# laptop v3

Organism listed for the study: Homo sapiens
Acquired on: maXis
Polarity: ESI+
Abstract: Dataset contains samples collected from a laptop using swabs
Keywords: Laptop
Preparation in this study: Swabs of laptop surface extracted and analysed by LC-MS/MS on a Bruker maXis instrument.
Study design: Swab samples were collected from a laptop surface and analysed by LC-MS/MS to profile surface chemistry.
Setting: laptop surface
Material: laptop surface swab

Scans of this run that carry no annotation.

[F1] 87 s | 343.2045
>20%:
105.0307	183.0989
5-20%:
97.0195	129.8426	137.0204	153.0580	154.1003	181.0814	184.1083	208.1349

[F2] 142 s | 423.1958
>20%:
223.0943	225.1084	263.1085
5-20%:
138.1345	139.0391	165.0527	224.0887	226.1078	233.0777	305.2021

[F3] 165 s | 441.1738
>20%:
441.1736
5-20%:
97.0273	147.1240	156.0390	177.9613	179.0744	202.0412	241.0588	277.0476	371.3498

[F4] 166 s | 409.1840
>20%:
124.0371	239.0858	241.1362	251.1254	409.1849
5-20%:
115.0586	147.0371	168.0714	184.0388	237.0762

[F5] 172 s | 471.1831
>20%:
234.0879	283.1534	471.1816
5-20%:
157.0556	219.0618	261.1068	265.1388	281.1407	468.1861	469.1786

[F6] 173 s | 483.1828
>20%:
125.0559	181.0493	267.1586	283.1234	297.1725	309.1339	481.2585	483.1800
5-20%:
89.0240	295.1176

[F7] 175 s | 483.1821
>20%:
152.0434	223.1037	239.1236	267.1313	281.1375	283.1521	297.1219	297.1714	481.2572	483.1830

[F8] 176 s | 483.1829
>20%:
137.0598	196.0518	225.1043	281.1328	481.2588	483.1819
5-20%:
194.8898	199.0814	237.1159	267.1457

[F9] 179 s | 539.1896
>20%:
151.0389	181.0515	267.1548	281.1394	283.1518	295.1324	297.1693	321.1363	523.2826	539.1870

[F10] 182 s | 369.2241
>20%:
123.0503	210.9988	367.2072	369.2238
5-20%:
211.1028	254.1068	305.1186	350.1683	351.2112	367.1880

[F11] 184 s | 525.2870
>20%:
267.1567	525.2864
5-20%:
151.0381	181.0494	189.0942	201.0953	219.0999	281.1359	282.1376	283.1484

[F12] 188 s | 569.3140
>20%:
569.3137
5-20%:
121.0645	167.0651	181.0500	305.1291	309.1633	311.1475	323.1493	325.0690	353.1893

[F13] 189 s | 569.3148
>20%:
181.0493	307.1505	569.3116
5-20%:
167.0690	193.0900	197.0853	205.0474	309.1758	311.1442	323.1522

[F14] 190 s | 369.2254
>20%:
136.0534	148.0507	218.1300	236.1420	367.2071	369.2230
5-20%:
149.0586	178.0570	267.1642	349.2095

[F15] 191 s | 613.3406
>20%:
181.0495	613.3411
5-20%:
151.0401	181.0864	267.1541	268.1610	353.0620	353.1892	367.1709	369.2260

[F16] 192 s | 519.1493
>20%:
164.0453	181.0526	267.1565	279.1154	519.1456
5-20%:
182.0537	203.0742	219.0988	247.0916	275.0424

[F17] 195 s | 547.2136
>20%:
137.0964	177.0545	253.0815	267.1573	307.1474	547.2109
5-20%:
137.0638	201.0502	227.0650	268.1588

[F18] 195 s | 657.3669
>20%:
151.0382	163.0761	181.0492	657.3647
5-20%:
149.0590	155.0685	167.0755	205.0901	295.0759	381.1693

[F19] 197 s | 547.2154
>20%:
267.1566	547.2104
5-20%:
127.0417	137.0585	179.0704	289.1348	305.1343	307.1468	352.1289	545.1588

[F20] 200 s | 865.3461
>20%:
285.1303	603.2056	604.2078
5-20%:
283.1531	441.1510	605.2116
<5%:
147.0781	286.1333	289.1029	440.1458

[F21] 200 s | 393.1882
>20%:
123.0435	167.0703	168.0719	393.1869
5-20%:
134.0381	134.0842	152.0526	153.0701	161.0627	221.0753

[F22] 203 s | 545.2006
>20%:
175.0758	181.0526	265.1400	291.1247	305.1329	307.1514	323.1384	545.2034
5-20%:
247.0979	263.1717

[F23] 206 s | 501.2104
>20%:
103.0518	131.0509	181.0525	190.9161	283.1510	285.0765	335.1705	499.1774	501.2083
5-20%:
307.1598

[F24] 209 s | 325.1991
>20%:
91.0562	181.0521	325.2000
5-20%:
110.9734	140.0442	142.0293	163.0789	206.0773	323.1447	323.1865

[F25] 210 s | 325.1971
>20%:
140.0409	181.0481	276.1612	323.1535	323.1835	325.1989
5-20%:
103.8577	110.8868	110.9916	182.0508

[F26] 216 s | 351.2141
>20%:
351.2134
5-20%:
150.0885	199.0816	207.1386	229.0757	231.0210	235.0874	333.1989	334.1964	349.1672

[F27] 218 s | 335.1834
>20%:
335.1806
5-20%:
50.9370	85.9942	133.0731	133.1259	162.9292	167.0766	172.0562	175.0675	180.0844

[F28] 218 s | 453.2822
>20%:
451.2685	453.2812
5-20%:
105.0731	109.0666	151.0377	161.0590	205.0967	215.0621	435.2702	451.2268

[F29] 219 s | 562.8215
>20%:
171.1466	199.1093	199.1405	227.1038	229.1166	245.1273	249.1503	303.0385	344.1770	351.1770

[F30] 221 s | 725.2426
>20%:
725.2449
5-20%:
107.0814	155.0818	281.1602	284.1105	351.2016	365.0777	367.2103	369.2226	383.1128

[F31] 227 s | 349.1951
>20%:
105.0689	347.1793	349.1952
5-20%:
113.1111	140.9082	153.0946	167.0693	172.0873	193.1201	223.1289

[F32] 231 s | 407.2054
>20%:
237.1111	251.1260	265.1412	291.1625	391.1982	407.2030
5-20%:
141.0632	141.0902	269.1355	293.1311

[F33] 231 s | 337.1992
>20%:
337.1966
5-20%:
111.0420	135.0138	145.0692	173.9864	209.0798	221.1199	233.1096	321.2376	335.1769

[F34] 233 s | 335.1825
>20%:
335.1814
5-20%:
73.9996	100.9221	133.8540	139.0074	159.1115	167.0666	180.0442	237.0957	333.1662

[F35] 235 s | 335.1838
>20%:
335.1807
5-20%:
108.0162	143.1120	145.9807	164.0886	165.9712	182.1020	259.0540	287.1667	333.1565

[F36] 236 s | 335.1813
>20%:
335.1827
5-20%:
63.0160	109.0624	115.0481	162.9774	182.0564	189.0906	193.0926	287.7061	333.1694

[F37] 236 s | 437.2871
>20%:
167.0742	435.2418	437.2867
5-20%:
173.0905	181.0532	319.1504	404.1181	419.2411	419.3201	421.2278

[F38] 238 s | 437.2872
>20%:
265.1357	419.2803	420.2706	435.2350	435.2689	437.2870
5-20%:
181.0448	279.2065	293.1429	309.1612

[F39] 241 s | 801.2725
>20%:
125.0577	157.0970	167.0638	175.0385	801.2745
5-20%:
113.0605	147.0867	233.0778	360.2206	391.2079

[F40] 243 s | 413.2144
>20%:
133.0937	167.0730	207.0988	227.1327	395.2296	411.2346	413.2132
5-20%:
133.0616	137.0542	185.1175

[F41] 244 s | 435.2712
>20%:
435.2715
5-20%:
101.0641	136.0484	335.1813	347.2870	377.2492	417.2571	419.2416	420.2691	433.2415

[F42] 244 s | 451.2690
>20%:
335.1815	433.2559	449.2547	451.2677
5-20%:
251.1203	267.1642	279.1604	377.1968	393.2218	434.2650

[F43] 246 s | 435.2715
>20%:
435.2700
5-20%:
335.1808	377.2328	433.2287	433.2623
<5%:
119.0861	167.0653	319.1541	417.2170	417.2612

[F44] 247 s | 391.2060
>20%:
391.2075
5-20%:
119.0840	157.1065	183.0800	219.0745	233.1233	275.1612	339.1390	373.1942	373.2453

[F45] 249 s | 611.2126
>20%:
181.0493	182.0565	249.0910	261.1107	267.1579	295.0910	323.0926	325.1046	353.1015	375.1807

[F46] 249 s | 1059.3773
>20%:
137.0594	151.0744	167.0700	205.0476	227.1398	299.1709	429.1595	637.2161	679.2344	1059.3868

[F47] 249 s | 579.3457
>20%:
295.0976	323.0918	355.1156	577.3354	579.3498
5-20%:
223.1320	296.1042	353.1008	465.2887	561.3589

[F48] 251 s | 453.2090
>20%:
209.0789	251.1190	309.1701	433.2526	434.2607	451.2680	451.3252	453.2039
5-20%:
107.0842	293.1721

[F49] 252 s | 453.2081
>20%:
119.0863	307.1824	335.1831	434.2576	451.2650	453.2131
5-20%:
267.1203	309.1645	336.1850	375.2036

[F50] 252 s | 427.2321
>20%:
149.0952	211.0901	267.1208	427.2312
5-20%:
136.1809	161.0642	162.1055	171.1473	183.0936	229.0761

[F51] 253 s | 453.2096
>20%:
209.0758	309.1823	433.2536	451.2643	453.2101
5-20%:
109.1002	187.1154	204.2150	251.1279	335.1764

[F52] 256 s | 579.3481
>20%:
193.1246	237.0843	437.2381	463.2649	465.2797	563.3496	577.3375	579.3459
5-20%:
137.0616	179.0639

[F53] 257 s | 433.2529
>20%:
181.0509	431.2418	433.2566
5-20%:
115.0566	137.0592	147.0455	208.0731	375.2126	377.2364	391.2353

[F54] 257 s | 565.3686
>20%:
563.3550	565.3680
5-20%:
121.0645	167.0707	167.1053	189.1042	191.1142	293.1310	385.1317	449.2391

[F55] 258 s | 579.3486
>20%:
463.2621	577.3340	579.3511
5-20%:
125.0947	191.0655	361.2013	377.2376	437.2380	438.2611	521.3104

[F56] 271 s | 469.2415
>20%:
231.1692	245.1408	267.1125	467.2335	469.2443
5-20%:
151.0450	174.0126	207.1254	281.1316	333.2022

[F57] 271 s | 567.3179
>20%:
565.3676
5-20%:
123.0791	163.0729	237.1174	251.1295	265.1412	449.2934	450.3018	507.3273	564.3592

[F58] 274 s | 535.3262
>20%:
419.2377	533.3059	535.3265
5-20%:
277.1689	335.1881	375.2139	420.2436	461.2537	477.2802	517.3065

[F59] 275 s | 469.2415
>20%:
68.9769	123.0815	163.1139	187.0917	193.1673	200.1070	271.2206	467.2594	467.2942	469.2393

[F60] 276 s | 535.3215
>20%:
335.1801	419.2408	420.2453	533.3073	535.3230
5-20%:
137.0581	184.0719	393.2238	477.2908	517.3185

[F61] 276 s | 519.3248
>20%:
517.3035	519.3234
5-20%:
193.1147	253.1419	279.1667	335.1830	419.2479	459.2957	500.2601	503.3405

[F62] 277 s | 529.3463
>20%:
151.1150	207.1377	232.1042	233.1159	249.1085	273.1067	339.6992	475.2718	511.3289	529.3515

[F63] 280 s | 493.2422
>20%:
105.0683	107.0879	111.0754	123.0482	245.1388	249.1100	251.1243	491.2629	491.2984	493.2422

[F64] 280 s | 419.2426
>20%:
419.2398
5-20%:
109.0520	195.1037	233.1180	337.1899	360.2567	375.2492	399.2328	417.2325	417.2617

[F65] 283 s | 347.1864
>20%:
111.9489	112.0920	160.8873	211.0537	214.1327	273.1461	305.1747	317.1696	345.1664	345.2074

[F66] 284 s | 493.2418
>20%:
491.2942	493.2408
5-20%:
221.1524	233.1158	277.1534	291.1974	293.1724	305.1326	323.2042	491.2633

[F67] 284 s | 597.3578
>20%:
595.3340	597.3574
5-20%:
117.0660	151.1196	239.1253	335.1968	353.2271	393.2153	421.2077	579.3422

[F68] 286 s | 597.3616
>20%:
597.3592
5-20%:
121.0995	167.0693	211.0775	353.2317	379.2041	579.3397	595.3306	595.3641	595.3790

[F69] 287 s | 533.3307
>20%:
124.9985	184.0731	201.1208	267.1555	351.2174	393.2326	418.2374	473.2699	477.2849	531.2955

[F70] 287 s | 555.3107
>20%:
105.0710	125.0935	171.1014	245.1353	267.1726	281.1100	539.3572	552.2999	553.3499	555.3113

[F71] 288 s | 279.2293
>20%:
145.1020	193.1231	277.1794
5-20%:
88.9848	105.0752	125.0562	135.1109	151.1196	170.1289	176.1004

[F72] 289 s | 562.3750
>20%:
219.1723	220.1774	267.1552	362.2678	445.2452	447.2704	503.3048	543.3467	559.3204	560.3228

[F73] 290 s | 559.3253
>20%:
171.0988	219.1776	220.1753	291.1891	362.2705	445.2579	463.2566	545.3373	557.3041	559.3270

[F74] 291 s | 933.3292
>20%:
159.0376	740.2678	933.3275
5-20%:
149.0936	177.0557	273.1462	433.2177	477.3097	543.1948	727.4327

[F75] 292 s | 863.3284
>20%:
117.0312	145.0279	151.0722	177.0556	178.0554
5-20%:
137.0613	167.0644	203.1071	311.1856	861.4980

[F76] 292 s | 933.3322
>20%:
933.3287
5-20%:
143.0836	159.0432	177.0522	209.8829	365.2220	369.1656	563.2121	739.2665	931.6650

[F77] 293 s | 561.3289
>20%:
171.1004	345.2043	559.3241	561.3361
5-20%:
153.0885	245.1333	337.2057	363.2172	421.2497	525.2986

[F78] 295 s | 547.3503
>20%:
193.1204	545.3408	547.3577
5-20%:
107.0512	107.0822	153.0889	165.1269	171.1134	197.1310	307.1535

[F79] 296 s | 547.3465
>20%:
107.0830	119.0898	165.0911	263.1280	267.1515	307.1753	323.1820	387.2353	544.3264	545.3427

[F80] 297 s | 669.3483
>20%:
167.0746	184.0741	227.1214	251.1301	351.2183	357.1725	506.3580	666.3096	667.3372	669.3395

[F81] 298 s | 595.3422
>20%:
195.1152	351.2071	379.2153	593.3211	593.3757	595.3381
5-20%:
149.0878	307.1890	377.1825	409.2209

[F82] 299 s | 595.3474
>20%:
593.3297	593.3688	595.3454
5-20%:
123.0415	227.1325	319.1801	377.1895	408.2360	409.2182	495.2539

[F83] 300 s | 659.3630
>20%:
107.0473	123.0768	125.0976	161.0970	335.1713	435.2388	453.2381	657.3485	657.3856	659.3718

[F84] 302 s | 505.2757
>20%:
151.1110	317.1714	318.1740	503.2985	503.3173	503.3292	505.2825
5-20%:
125.1028	221.1101	319.1834

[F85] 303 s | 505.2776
>20%:
317.1705	503.2961	503.3295	505.2803
5-20%:
135.0854	175.1213	208.1436	229.0819	318.1782	503.3085

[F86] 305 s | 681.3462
>20%:
184.0737	437.2041	679.3992	681.3479
5-20%:
211.0911	227.1334	267.1159	493.2461	656.3405	679.3620

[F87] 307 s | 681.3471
>20%:
493.2385	679.4127	681.3434
5-20%:
109.1017	135.0778	145.0642	171.0980	211.0923	267.1229	437.2134

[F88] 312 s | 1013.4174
>20%:
167.0847	199.1173	274.1724	331.2016	619.3182	834.3635	893.3730	953.4028	954.4181	1013.4211

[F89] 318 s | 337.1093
>20%:
105.0330	105.0731	106.0360	148.9919	150.0715	160.9929	179.9991	197.0056	301.0826	335.2025

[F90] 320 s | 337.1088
>20%:
105.0330	160.9939	337.1049
5-20%:
93.0019	123.0792	135.0970	149.0611	150.0594	179.0032	179.9778

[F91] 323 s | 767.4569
>20%:
227.1322	765.4375	767.4575
5-20%:
277.2169	353.2394	435.2218	437.2198	453.2450	497.2185	579.3606

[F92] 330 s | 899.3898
>20%:
157.1029	167.0856	195.1149	219.1373	337.2188	577.3356	779.3277	839.3599	897.4954	899.3961

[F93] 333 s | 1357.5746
>20%:
131.0897	495.2745	836.4834	998.4111	1237.5292	1297.5549	1298.5378	1357.5679
5-20%:
676.3693	1117.4995

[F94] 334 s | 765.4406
>20%:
125.0912	179.1124	211.0994	351.2198	421.2245	577.3369	761.4510	763.4526	765.4308
5-20%:
227.1230

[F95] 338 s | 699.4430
>20%:
147.1145	149.0988	214.1691	245.1430	261.1064	271.1225	696.4138	697.3510	697.4121	699.4479

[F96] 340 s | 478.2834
>20%:
235.1309	363.1789	475.2430	475.3033	476.3077	476.3458	478.2829
5-20%:
208.0775	271.2206	329.1690

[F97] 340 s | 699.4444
>20%:
699.4427
5-20%:
107.0862	185.1304	511.3345	681.4312	696.3932	697.4031	697.4357
<5%:
171.1161	335.1921

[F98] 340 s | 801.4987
>20%:
125.0961	801.4927
5-20%:
121.0986	147.1107	199.0881	375.2014	553.3107	559.3325	579.3237	729.3916

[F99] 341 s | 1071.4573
>20%:
181.1038	245.1451	389.2493	393.2084	496.3329	831.3757	1011.4582	1012.4495	1069.5718	1071.4480

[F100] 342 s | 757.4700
>20%:
135.0808	359.1895	755.4434	755.4827	757.4640
5-20%:
107.0883	151.0718	159.9178	273.1419	373.1968
